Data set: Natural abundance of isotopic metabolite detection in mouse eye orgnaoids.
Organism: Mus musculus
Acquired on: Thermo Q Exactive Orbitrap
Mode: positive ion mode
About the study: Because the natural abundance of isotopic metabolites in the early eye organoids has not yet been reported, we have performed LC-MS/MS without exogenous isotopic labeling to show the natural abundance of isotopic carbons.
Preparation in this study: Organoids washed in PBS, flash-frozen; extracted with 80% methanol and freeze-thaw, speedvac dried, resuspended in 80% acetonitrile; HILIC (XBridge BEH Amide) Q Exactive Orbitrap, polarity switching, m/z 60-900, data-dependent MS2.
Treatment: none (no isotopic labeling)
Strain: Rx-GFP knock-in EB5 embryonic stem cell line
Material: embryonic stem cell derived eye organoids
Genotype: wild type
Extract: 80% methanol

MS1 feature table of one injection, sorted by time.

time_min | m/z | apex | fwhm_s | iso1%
3.37 | 127.112 | 1.2e5 | 15 | -
3.37 | 206.117 | 6.8e4 | 10 | -
3.37 | 179.118 | 6.2e4 | 22 | -
3.40 | 163.133 | 6.7e5 | 15 | -
3.40 | 180.102 | 5.4e5 | 10 | -
3.40 | 419.169 | 5.3e5 | 15 | 24
3.40 | 207.159 | 4.7e5 | 10 | -
3.40 | 261.102 | 2.7e5 | 7 | -
3.40 | 401.158 | 2.5e5 | 13 | -
3.40 | 224.185 | 2.0e5 | 13 | -
3.40 | 120.081 | 1.3e5 | 37 | -
3.40 | 97.065 | 1.3e5 | 27 | -
3.40 | 150.091 | 1.3e5 | 15 | -
3.40 | 199.133 | 1.2e5 | 12 | -
3.40 | 180.159 | 8.4e4 | 12 | -
3.40 | 457.125 | 8.0e4 | 12 | -
3.42 | 247.190 | 1.9e5 | 8 | -
3.42 | 309.227 | 1.5e5 | 8 | -
3.42 | 152.070 | 1.4e5 | 10 | -
3.42 | 132.048 | 1.1e5 | 7 | -
3.42 | 109.101 | 9.9e4 | 30 | -
3.42 | 185.130 | 8.0e4 | 87 | -
3.42 | 331.209 | 8.0e4 | 7 | -
3.42 | 681.480 | 7.2e4 | 22 | -
3.42 | 232.154 | 6.8e4 | 13 | -
3.42 | 101.060 | 6.6e4 | 17 | -
3.45 | 240.180 | 1.0e6 | 8 | 8
3.45 | 176.070 | 7.2e5 | 18 | 11
3.45 | 284.206 | 2.7e5 | 8 | -
3.45 | 276.180 | 1.8e5 | 10 | -
3.45 | 389.095 | 1.4e5 | 10 | -
3.45 | 261.110 | 1.1e5 | 7 | -
3.45 | 336.201 | 1.1e5 | 10 | -
3.45 | 273.102 | 1.1e5 | 8 | -
3.45 | 102.065 | 1.0e5 | 86 | -
3.45 | 216.196 | 1.0e5 | 7 | -
3.45 | 244.191 | 9.9e4 | 8 | -
3.45 | 290.159 | 9.8e4 | 7 | -
3.45 | 264.159 | 9.4e4 | 8 | -
3.45 | 324.201 | 9.4e4 | 8 | -
3.45 | 345.130 | 8.0e4 | 8 | -
3.45 | 142.122 | 7.1e4 | 15 | -
3.45 | 198.112 | 6.6e4 | 15 | -
3.48 | 146.117 | 4.3e5 | 12 | -
3.48 | 219.113 | 3.2e5 | 8 | -
3.48 | 436.196 | 2.2e5 | 12 | -
3.48 | 265.201 | 1.5e5 | 7 | -
3.48 | 316.320 | 1.1e5 | 7 | -
3.48 | 78.956 | 7.1e4 | 18 | -
3.51 | 235.098 | 9.7e5 | 8 | 13
3.51 | 251.185 | 9.5e5 | 10 | 10
3.51 | 186.112 | 5.4e5 | 8 | -
3.51 | 164.074 | 3.4e5 | 10 | -
3.51 | 273.167 | 3.3e5 | 10 | -
3.51 | 455.420 | 2.2e5 | 7 | -
3.51 | 194.037 | 1.6e5 | 7 | -
3.51 | 463.287 | 1.1e5 | 7 | -
3.51 | 289.141 | 1.1e5 | 8 | -
3.51 | 313.161 | 9.6e4 | 10 | -
3.51 | 213.102 | 6.9e4 | 12 | -
3.54 | 243.183 | 6.3e5 | 8 | 33
3.54 | 288.289 | 6.2e5 | 8 | 17
3.54 | 115.069 | 4.2e5 | 96 | -
3.54 | 260.168 | 3.6e5 | 7 | -
3.54 | 485.358 | 3.4e5 | 12 | 29
3.54 | 434.779 | 1.9e5 | 10 | 45
3.54 | 111.092 | 1.8e5 | 20 | -
3.54 | 468.191 | 1.6e5 | 10 | -
3.54 | 188.107 | 1.5e5 | 10 | -
3.54 | 451.164 | 1.5e5 | 8 | -
3.54 | 115.075 | 1.5e5 | 27 | -
3.54 | 177.133 | 1.5e5 | 94 | -
3.54 | 438.159 | 1.1e5 | 8 | -
3.54 | 613.268 | 1.0e5 | 8 | -
3.54 | 521.334 | 1.0e5 | 8 | -
3.54 | 474.233 | 9.7e4 | 7 | -
3.54 | 139.075 | 7.2e4 | 25 | -
3.54 | 218.176 | 6.3e4 | 25 | -
3.56 | 174.091 | 5.0e5 | 10 | -
3.56 | 359.253 | 1.4e5 | 7 | -
3.56 | 302.196 | 9.2e4 | 7 | -
3.56 | 555.247 | 6.9e4 | 7 | -
3.59 | 405.245 | 4.3e5 | 8 | -
3.59 | 400.290 | 2.2e5 | 10 | -
3.59 | 383.263 | 2.0e5 | 10 | -
3.59 | 421.219 | 1.3e5 | 7 | -
3.59 | 193.107 | 1.2e5 | 7 | -
3.59 | 210.133 | 1.1e5 | 8 | -
3.59 | 231.063 | 8.3e4 | 7 | -
3.59 | 215.089 | 8.3e4 | 7 | -
3.62 | 246.152 | 8.9e5 | 8 | -
3.62 | 332.279 | 4.2e5 | 7 | -
3.62 | 111.117 | 3.9e5 | 10 | -
3.62 | 179.128 | 1.2e5 | 7 | -
3.62 | 168.102 | 1.1e5 | 8 | -
3.62 | 83.063 | 8.9e4 | 23 | -
3.62 | 114.070 | 7.1e4 | 23 | -
3.65 | 145.076 | 7.1e5 | 10 | -
3.65 | 142.061 | 6.1e5 | 7 | -
3.65 | 196.097 | 5.4e5 | 7 | -
3.65 | 193.143 | 5.3e5 | 8 | -
3.65 | 215.125 | 3.3e5 | 7 | -
3.65 | 198.052 | 3.0e5 | 7 | -
3.65 | 174.149 | 2.0e5 | 8 | -
3.65 | 231.099 | 1.6e5 | 7 | -
3.65 | 136.076 | 1.2e5 | 30 | -
3.65 | 129.127 | 1.2e5 | 8 | -
3.65 | 154.086 | 1.1e5 | 17 | -
3.67 | 325.221 | 9.3e5 | 7 | -
3.67 | 808.581 | 6.6e5 | 8 | 54
3.67 | 780.550 | 6.4e5 | 7 | 47
3.67 | 806.566 | 6.2e5 | 7 | 52
3.67 | 342.248 | 6.1e5 | 7 | -
3.67 | 347.203 | 5.9e5 | 8 | -
3.67 | 810.597 | 4.0e5 | 7 | 47
3.67 | 416.227 | 3.1e5 | 5 | -
3.67 | 764.519 | 2.9e5 | 5 | 47
3.67 | 750.538 | 2.8e5 | 8 | -
3.67 | 766.533 | 2.5e5 | 7 | 55
3.67 | 724.523 | 1.3e5 | 7 | -
3.67 | 152.107 | 1.2e5 | 57 | -
3.67 | 156.102 | 1.2e5 | 43 | -
3.67 | 203.148 | 1.0e5 | 96 | -
3.67 | 132.097 | 8.8e4 | 99 | -
3.70 | 563.264 | 1.0e6 | 5 | -
3.70 | 334.295 | 1.0e6 | 5 | -
3.70 | 782.566 | 1.0e6 | 7 | 49
3.70 | 464.313 | 9.6e5 | 5 | -
3.70 | 306.263 | 9.5e5 | 5 | -
3.70 | 718.534 | 8.7e5 | 5 | 34
3.70 | 288.290 | 8.7e5 | 5 | -
3.70 | 746.566 | 8.3e5 | 7 | 43
3.70 | 184.073 | 8.2e5 | 5 | -
3.70 | 286.310 | 7.5e5 | 5 | -
3.70 | 744.550 | 7.5e5 | 5 | 37
3.70 | 175.086 | 7.4e5 | 5 | -
3.70 | 244.227 | 6.9e5 | 5 | -
3.70 | 718.571 | 5.0e5 | 7 | 39
3.70 | 772.580 | 4.6e5 | 5 | -
3.70 | 692.519 | 4.6e5 | 5 | 40
3.70 | 304.248 | 4.5e5 | 7 | -
3.70 | 728.519 | 4.5e5 | 5 | 45
3.70 | 754.533 | 4.4e5 | 7 | 41
3.70 | 174.055 | 4.3e5 | 5 | -
3.70 | 267.180 | 4.2e5 | 5 | -
3.70 | 72.566 | 3.9e5 | 5 | -
3.70 | 716.519 | 3.8e5 | 7 | 49
3.70 | 702.505 | 3.6e5 | 5 | -
3.70 | 676.489 | 3.5e5 | 5 | -
3.70 | 287.233 | 3.4e5 | 5 | -
3.70 | 720.549 | 3.3e5 | 7 | 42
3.70 | 744.587 | 3.1e5 | 5 | -
3.70 | 156.138 | 2.6e5 | 7 | -
3.70 | 716.554 | 2.2e5 | 5 | -
3.70 | 250.098 | 1.8e5 | 7 | -
3.70 | 746.602 | 1.7e5 | 7 | -
3.70 | 239.118 | 1.6e5 | 12 | -
3.70 | 272.186 | 1.4e5 | 12 | -
3.70 | 743.538 | 1.4e5 | 7 | -
3.70 | 147.055 | 1.4e5 | 10 | -
3.70 | 209.138 | 1.3e5 | 7 | -
3.73 | 703.572 | 8.3e5 | 7 | -
3.73 | 238.103 | 4.4e5 | 5 | -
3.73 | 222.055 | 3.7e5 | 10 | -
3.73 | 114.091 | 3.1e5 | 7 | -
3.73 | 283.174 | 3.0e5 | 37 | -
3.73 | 131.081 | 1.7e5 | 10 | -
3.73 | 97.076 | 1.3e5 | 101 | -
3.73 | 138.066 | 1.1e5 | 82 | -
3.73 | 110.060 | 9.6e4 | 32 | -
3.73 | 160.097 | 8.4e4 | 35 | -
3.73 | 167.055 | 8.2e4 | 28 | -
3.93 | 266.172 | 8.1e4 | 32 | -
3.93 | 221.169 | 7.4e4 | 32 | -
3.93 | 680.476 | 6.4e4 | 19 | -
3.93 | 262.977 | 6.2e4 | 29 | -
3.96 | 123.049 | 1.5e5 | 32 | -
3.96 | 123.051 | 1.3e5 | 9 | -
3.96 | 247.119 | 1.1e5 | 27 | -
4.07 | 256.175 | 1.1e6 | 39 | -
4.07 | 359.120 | 8.9e5 | 37 | 14
4.07 | 297.101 | 7.6e5 | 29 | 10
4.07 | 138.091 | 6.0e5 | 37 | 9
4.07 | 174.055 | 3.2e5 | 32 | -
4.07 | 212.149 | 3.1e5 | 41 | -
4.07 | 215.223 | 2.7e5 | 36 | -
4.07 | 237.134 | 2.0e5 | 37 | -
4.07 | 176.070 | 2.0e5 | 47 | -
4.07 | 124.087 | 1.9e5 | 69 | -
4.07 | 281.106 | 1.6e5 | 37 | -
4.07 | 302.243 | 1.4e5 | 37 | -
4.07 | 158.154 | 1.0e5 | 67 | -
4.07 | 340.258 | 9.9e4 | 32 | -
4.07 | 200.074 | 8.3e4 | 32 | -
4.07 | 184.097 | 7.4e4 | 29 | -
4.07 | 106.086 | 7.1e4 | 106 | -
4.10 | 129.138 | 2.5e5 | 29 | -
4.13 | 84.081 | 3.2e5 | 102 | -
4.13 | 74.096 | 2.6e5 | 90 | -
4.13 | 88.112 | 2.4e5 | 102 | -
